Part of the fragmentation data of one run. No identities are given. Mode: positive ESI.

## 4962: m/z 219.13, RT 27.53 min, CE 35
- high [> 40 %]: 131.93,173.10,201.08

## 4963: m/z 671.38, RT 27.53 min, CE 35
- high [> 40 %]: 354.54,355.27,428.44
- mid [10–40 %]: 226.16,243.95,254.96,300.15,373.16,397.49,411.37,636.43,654.11
- low [≤ 10 %]: 410.39,484.18

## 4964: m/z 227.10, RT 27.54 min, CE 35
- high [> 40 %]: 209.08
- mid [10–40 %]: 116.00,181.02

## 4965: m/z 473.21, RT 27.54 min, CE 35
- high [> 40 %]: 247.16
- low [≤ 10 %]: 246.08

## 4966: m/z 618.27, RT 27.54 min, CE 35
- high [> 40 %]: 352.36,392.21,393.10,461.65,468.49,511.37,570.96,600.09
- mid [10–40 %]: 344.48,356.20,453.33,469.62,529.34,535.25

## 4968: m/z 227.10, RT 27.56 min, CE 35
- high [> 40 %]: 209.10
- mid [10–40 %]: 116.00,181.04

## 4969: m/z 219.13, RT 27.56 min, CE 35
- high [> 40 %]: 132.04,173.11,201.04

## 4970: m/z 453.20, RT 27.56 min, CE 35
- high [> 40 %]: 227.14
- low [≤ 10 %]: 180.93,209.02,434.81,444.73

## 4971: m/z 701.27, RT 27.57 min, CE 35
- high [> 40 %]: 475.16,596.21
- mid [10–40 %]: 235.03,366.32,399.03,458.26,483.08,551.29,568.44,582.97,611.39,619.91,665.28,683.51

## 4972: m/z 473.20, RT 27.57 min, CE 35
- high [> 40 %]: 247.18
- low [≤ 10 %]: 246.40,424.57,455.22

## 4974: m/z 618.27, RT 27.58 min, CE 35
- high [> 40 %]: 336.36,340.10,357.49,397.12,453.15,486.32,504.36,580.45,599.56,609.58
- mid [10–40 %]: 392.28,431.38,528.59,534.68

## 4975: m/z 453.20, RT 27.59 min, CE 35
- high [> 40 %]: 227.12
- low [≤ 10 %]: 181.09,209.10,435.29

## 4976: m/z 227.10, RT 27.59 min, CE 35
- high [> 40 %]: 209.10
- mid [10–40 %]: 116.00,181.08

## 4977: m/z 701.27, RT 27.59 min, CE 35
- high [> 40 %]: 475.24,683.58,684.46
- mid [10–40 %]: 242.08,485.82,588.59,596.54,604.69,618.57,665.09
- low [≤ 10 %]: 455.14,522.75,526.58,536.98

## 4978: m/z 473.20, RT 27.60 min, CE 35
- high [> 40 %]: 247.14
- low [≤ 10 %]: 328.30,455.64,464.50,466.82

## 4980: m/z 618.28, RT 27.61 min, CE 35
- high [> 40 %]: 453.01,504.13,574.14,600.44
- mid [10–40 %]: 264.07,291.64,426.22,436.86,452.13,526.64,528.68,544.23,546.52,601.22

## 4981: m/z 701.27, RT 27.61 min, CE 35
- high [> 40 %]: 475.03
- mid [10–40 %]: 249.10,453.47,473.10,483.24,496.10,568.59,596.36,618.55

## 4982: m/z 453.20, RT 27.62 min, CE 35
- high [> 40 %]: 227.05
- low [≤ 10 %]: 181.10,209.15

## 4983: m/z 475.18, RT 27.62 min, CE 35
- high [> 40 %]: 249.16
- low [≤ 10 %]: 456.22

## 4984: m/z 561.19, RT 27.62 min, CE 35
- high [> 40 %]: 340.16,543.38
- mid [10–40 %]: 460.32,471.41,489.21,542.70
- low [≤ 10 %]: 244.14,245.16,335.30,358.25,479.92,501.16,544.30,552.46

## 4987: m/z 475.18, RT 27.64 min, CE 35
- high [> 40 %]: 249.07
- low [≤ 10 %]: 456.46

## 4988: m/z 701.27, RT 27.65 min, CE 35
- high [> 40 %]: 519.29,521.07,554.36,596.50,644.46
- mid [10–40 %]: 474.90,476.22,488.60,528.65,547.36,553.50,568.41,597.57,666.59

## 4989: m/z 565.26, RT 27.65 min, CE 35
- high [> 40 %]: 339.25,436.40,494.23
- mid [10–40 %]: 244.12,418.46,440.99,459.81,515.41,529.06,547.17,549.04
- low [≤ 10 %]: 375.50,493.58,537.14

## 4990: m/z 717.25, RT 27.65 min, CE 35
- high [> 40 %]: 490.93
- mid [10–40 %]: 468.27,489.86,558.89,606.83,668.47,672.56,681.03,689.82
- low [≤ 10 %]: 439.12,523.04,628.07,699.48

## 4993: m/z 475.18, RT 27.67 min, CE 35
- high [> 40 %]: 249.17
- low [≤ 10 %]: 456.34

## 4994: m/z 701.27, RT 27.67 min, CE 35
- high [> 40 %]: 475.13,476.19,692.72
- mid [10–40 %]: 249.08,556.51,568.16,569.56,597.69,683.44
- low [≤ 10 %]: 593.11,673.41,693.66

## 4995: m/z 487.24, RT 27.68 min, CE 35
- high [> 40 %]: 261.16
- mid [10–40 %]: 243.14
- low [≤ 10 %]: 197.08,469.23

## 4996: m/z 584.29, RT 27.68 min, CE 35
- high [> 40 %]: 518.94
- mid [10–40 %]: 313.20,358.27,536.22,549.71

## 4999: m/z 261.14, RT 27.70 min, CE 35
- high [> 40 %]: 243.08
- low [≤ 10 %]: 129.08

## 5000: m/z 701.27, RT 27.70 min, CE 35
- high [> 40 %]: 475.05,476.25,569.66,597.42,684.07
- mid [10–40 %]: 235.08,454.39,537.72,558.78,578.27,596.49,621.05,683.38

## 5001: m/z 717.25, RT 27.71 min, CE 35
- high [> 40 %]: 491.10,681.11
- mid [10–40 %]: 490.32,576.96,616.33
- low [≤ 10 %]: 265.34,349.10,529.04,562.31,598.55,627.53,659.64,681.79,699.35

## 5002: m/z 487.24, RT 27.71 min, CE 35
- high [> 40 %]: 261.11
- mid [10–40 %]: 243.14,260.50
- low [≤ 10 %]: 197.12,469.35

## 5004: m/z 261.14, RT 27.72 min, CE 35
- high [> 40 %]: 243.10
- low [≤ 10 %]: 129.08

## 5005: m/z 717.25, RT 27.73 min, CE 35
- high [> 40 %]: 490.93,554.11,591.94,681.34,699.33
- mid [10–40 %]: 415.37,674.50,698.22
- low [≤ 10 %]: 267.56,350.20,509.30,556.46,594.25,602.45

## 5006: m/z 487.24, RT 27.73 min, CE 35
- high [> 40 %]: 261.11
- mid [10–40 %]: 243.11
- low [≤ 10 %]: 197.15,469.45

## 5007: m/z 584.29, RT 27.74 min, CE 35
- high [> 40 %]: 275.24,358.05,419.37,452.93,575.67
- mid [10–40 %]: 283.52,428.53,437.48,438.45,469.14,472.01,566.21,567.75,574.79

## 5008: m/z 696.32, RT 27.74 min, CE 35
- high [> 40 %]: 435.09,453.11,678.41
- mid [10–40 %]: 253.03,389.22,407.39,452.17,509.24,532.82,550.36,565.05,660.76
- low [≤ 10 %]: 620.18,643.33

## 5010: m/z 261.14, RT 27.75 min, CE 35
- high [> 40 %]: 243.08
- low [≤ 10 %]: 129.04

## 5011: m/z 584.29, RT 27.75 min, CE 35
- high [> 40 %]: 376.04,428.88,450.46,453.34,566.10
- mid [10–40 %]: 311.27,419.14,452.37,467.93,562.93

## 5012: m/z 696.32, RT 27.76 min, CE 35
- high [> 40 %]: 453.30,470.12,678.34
- mid [10–40 %]: 234.29,244.27,417.29,425.30,435.14,468.09,541.18,606.20,636.53,679.44
- low [≤ 10 %]: 511.35

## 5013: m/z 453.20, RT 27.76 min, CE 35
- high [> 40 %]: 227.06
- mid [10–40 %]: 228.16
- low [≤ 10 %]: 209.09,434.99

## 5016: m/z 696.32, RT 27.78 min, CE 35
- high [> 40 %]: 244.13,453.30,470.10,678.32
- mid [10–40 %]: 435.52,469.17,532.65,591.91,645.93,652.08,679.35
- low [≤ 10 %]: 567.71,581.24,675.23

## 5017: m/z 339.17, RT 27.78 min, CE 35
- high [> 40 %]: 279.17,280.19,321.18
- mid [10–40 %]: 166.03,175.15,304.20,305.20,322.14
- low [≤ 10 %]: 113.02,113.95,114.96,158.08,261.17,276.03

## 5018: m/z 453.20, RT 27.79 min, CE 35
- high [> 40 %]: 227.10
- mid [10–40 %]: 228.08
- low [≤ 10 %]: 209.12

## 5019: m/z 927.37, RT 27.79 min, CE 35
- high [> 40 %]: 528.80,700.95,918.72
- mid [10–40 %]: 813.73

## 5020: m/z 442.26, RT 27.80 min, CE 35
- high [> 40 %]: 230.13
- low [≤ 10 %]: 213.15

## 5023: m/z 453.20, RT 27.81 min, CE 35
- high [> 40 %]: 227.08
- mid [10–40 %]: 228.05
- low [≤ 10 %]: 209.08

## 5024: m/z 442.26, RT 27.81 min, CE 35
- high [> 40 %]: 230.10
- low [≤ 10 %]: 213.07

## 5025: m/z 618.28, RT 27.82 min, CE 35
- high [> 40 %]: 227.18,375.33,454.20,494.32,536.24,569.71,600.15,601.25,602.17
- mid [10–40 %]: 184.13,235.71,338.85,341.51,453.39

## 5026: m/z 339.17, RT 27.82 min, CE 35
- high [> 40 %]: 175.16,279.16,280.25,321.16
- mid [10–40 %]: 158.11,166.07,304.13,305.13,322.24
- low [≤ 10 %]: 115.02,261.18,262.00,276.20,293.30

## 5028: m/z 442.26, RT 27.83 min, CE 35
- high [> 40 %]: 230.18
- low [≤ 10 %]: 213.19

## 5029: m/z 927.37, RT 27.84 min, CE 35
- high [> 40 %]: 802.71,854.01
- mid [10–40 %]: 541.72

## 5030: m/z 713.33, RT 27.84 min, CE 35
- high [> 40 %]: 486.37
- mid [10–40 %]: 226.17,347.98,422.31,487.55,585.56,599.97,695.46
- low [≤ 10 %]: 469.55,525.46,549.15,598.10,667.58,681.51

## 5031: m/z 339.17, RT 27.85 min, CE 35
- high [> 40 %]: 279.17,280.16
- mid [10–40 %]: 158.02,175.11,304.23,321.28,322.25
- low [≤ 10 %]: 114.96,166.12,182.04,261.07,305.13

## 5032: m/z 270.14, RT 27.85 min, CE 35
- high [> 40 %]: 155.99,224.20,252.06
- low [≤ 10 %]: 109.89

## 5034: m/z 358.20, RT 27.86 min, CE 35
- high [> 40 %]: 227.16
- low [≤ 10 %]: 132.04

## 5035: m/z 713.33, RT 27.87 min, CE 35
- high [> 40 %]: 486.28,566.67
- mid [10–40 %]: 436.28,443.81,456.53,487.28,526.05,551.38,644.42
- low [≤ 10 %]: 366.15,451.98,468.28,629.86

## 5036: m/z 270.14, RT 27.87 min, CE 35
- high [> 40 %]: 156.00,224.10,252.04
- low [≤ 10 %]: 110.01

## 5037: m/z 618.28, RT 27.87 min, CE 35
- high [> 40 %]: 357.21,454.32,473.11,486.11,602.71,610.91
- mid [10–40 %]: 231.13,393.02,455.24,488.31,502.98,505.99,528.94,601.10

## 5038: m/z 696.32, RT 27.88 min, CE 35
- high [> 40 %]: 435.24,453.19,471.33,678.22,679.37,680.64
- mid [10–40 %]: 391.36,427.60,448.40,568.13,570.08,607.20,661.09,675.79

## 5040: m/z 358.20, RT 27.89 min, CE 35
- high [> 40 %]: 227.04
- low [≤ 10 %]: 132.10

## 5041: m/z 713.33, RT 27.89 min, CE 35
- high [> 40 %]: 366.11,486.28,487.41
- mid [10–40 %]: 301.32,339.31,348.18,508.30,538.55,543.56,585.45,598.37,662.40
- low [≤ 10 %]: 209.08,453.58

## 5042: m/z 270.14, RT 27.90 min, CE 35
- high [> 40 %]: 156.01,224.10,252.11
- mid [10–40 %]: 110.02

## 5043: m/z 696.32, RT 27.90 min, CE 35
- high [> 40 %]: 242.71,417.27,427.96,452.88,679.38
- mid [10–40 %]: 453.65,471.45,678.73

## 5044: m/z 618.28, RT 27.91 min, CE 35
- high [> 40 %]: 473.47,486.04,505.95,601.22,602.56
- mid [10–40 %]: 190.31,357.13,358.49,403.50,406.24,450.51,453.19,478.14,504.55

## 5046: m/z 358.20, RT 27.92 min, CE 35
- high [> 40 %]: 227.06
- low [≤ 10 %]: 132.04

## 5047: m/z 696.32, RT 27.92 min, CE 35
- high [> 40 %]: 453.28,471.12,679.06,679.81
- mid [10–40 %]: 312.14,425.92,452.61,476.48,558.61,596.36,610.18,651.21,667.57,685.35

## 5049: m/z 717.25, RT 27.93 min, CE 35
- high [> 40 %]: 491.31,616.30,700.43
- mid [10–40 %]: 491.96,699.22

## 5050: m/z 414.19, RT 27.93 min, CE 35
- high [> 40 %]: 188.02,227.15
- mid [10–40 %]: 396.30,405.31
- low [≤ 10 %]: 142.07,169.97,172.79,209.15,228.20,240.28,244.25,248.88,301.44,397.53

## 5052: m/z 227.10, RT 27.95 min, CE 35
- high [> 40 %]: 209.02
- mid [10–40 %]: 115.96,181.00

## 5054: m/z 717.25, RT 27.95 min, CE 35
- high [> 40 %]: 491.56,492.21,608.00,682.13,699.09,699.73,700.43
- mid [10–40 %]: 385.39,442.01,681.34

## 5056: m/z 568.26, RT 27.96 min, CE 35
- high [> 40 %]: 245.74,374.09,409.17,440.35,485.83
- mid [10–40 %]: 453.09,455.04

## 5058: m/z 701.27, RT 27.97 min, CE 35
- high [> 40 %]: 475.17
- low [≤ 10 %]: 249.12

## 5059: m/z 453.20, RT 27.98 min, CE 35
- high [> 40 %]: 227.05
- low [≤ 10 %]: 209.05

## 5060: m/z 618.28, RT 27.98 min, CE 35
- high [> 40 %]: 303.47,373.25,453.29,600.16
- mid [10–40 %]: 362.74,456.42,496.21,582.07

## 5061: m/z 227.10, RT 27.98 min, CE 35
- high [> 40 %]: 209.01
- mid [10–40 %]: 115.94,181.01

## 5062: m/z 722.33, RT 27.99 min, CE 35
- high [> 40 %]: 496.20,570.26,704.09
- mid [10–40 %]: 375.06,451.80,461.24,495.15,558.41,592.16,606.68,609.10
- low [≤ 10 %]: 473.23,542.15,704.72

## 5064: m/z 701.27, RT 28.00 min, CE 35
- high [> 40 %]: 475.14
- low [≤ 10 %]: 249.15

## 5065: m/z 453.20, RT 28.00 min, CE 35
- high [> 40 %]: 227.08
- low [≤ 10 %]: 209.12

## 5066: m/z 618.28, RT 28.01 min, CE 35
- high [> 40 %]: 453.09,600.33
- mid [10–40 %]: 391.18,391.98,415.36,417.34,469.55,471.39,486.29,487.45,505.08,574.23,606.87
- low [≤ 10 %]: 348.27

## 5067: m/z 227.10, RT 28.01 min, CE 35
- high [> 40 %]: 209.06
- mid [10–40 %]: 116.01,181.00

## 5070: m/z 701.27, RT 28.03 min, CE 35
- high [> 40 %]: 475.12

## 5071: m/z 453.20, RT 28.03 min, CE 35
- high [> 40 %]: 227.14
- low [≤ 10 %]: 209.03

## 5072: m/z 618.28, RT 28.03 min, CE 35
- high [> 40 %]: 392.24,415.15,453.28,563.91
- mid [10–40 %]: 226.97,260.82,270.26,298.55,304.07,358.31,504.50,531.26,600.49,601.64

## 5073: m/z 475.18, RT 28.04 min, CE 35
- high [> 40 %]: 249.07

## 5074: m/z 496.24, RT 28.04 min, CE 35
- high [> 40 %]: 270.16
- mid [10–40 %]: 331.52,423.94,452.21,478.34
- low [≤ 10 %]: 268.13,350.63,383.87,397.08,412.51,461.50,466.48

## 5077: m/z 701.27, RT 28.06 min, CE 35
- high [> 40 %]: 475.07,476.35
- mid [10–40 %]: 249.22,250.54,270.28,423.10,438.40,446.30,457.39,485.30,525.58,537.42,596.46

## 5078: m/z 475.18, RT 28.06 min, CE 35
- high [> 40 %]: 249.10

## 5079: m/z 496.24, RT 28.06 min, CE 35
- high [> 40 %]: 270.19,440.48,473.11
- mid [10–40 %]: 406.21,450.28,452.03,478.12
- low [≤ 10 %]: 222.36

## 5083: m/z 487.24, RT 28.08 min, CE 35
- high [> 40 %]: 261.13
- mid [10–40 %]: 243.15
- low [≤ 10 %]: 197.08,469.06

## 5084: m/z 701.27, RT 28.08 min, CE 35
- high [> 40 %]: 250.17,475.26,476.03
- mid [10–40 %]: 498.95,537.23
- low [≤ 10 %]: 332.85,519.26,575.21,683.49

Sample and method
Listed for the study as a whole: food metagenome, blank sample
MS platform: LTQ-FT (Thermo Fisher Scientific)
Sample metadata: food: Cheese (Parmesan); organism: food metagenome
Data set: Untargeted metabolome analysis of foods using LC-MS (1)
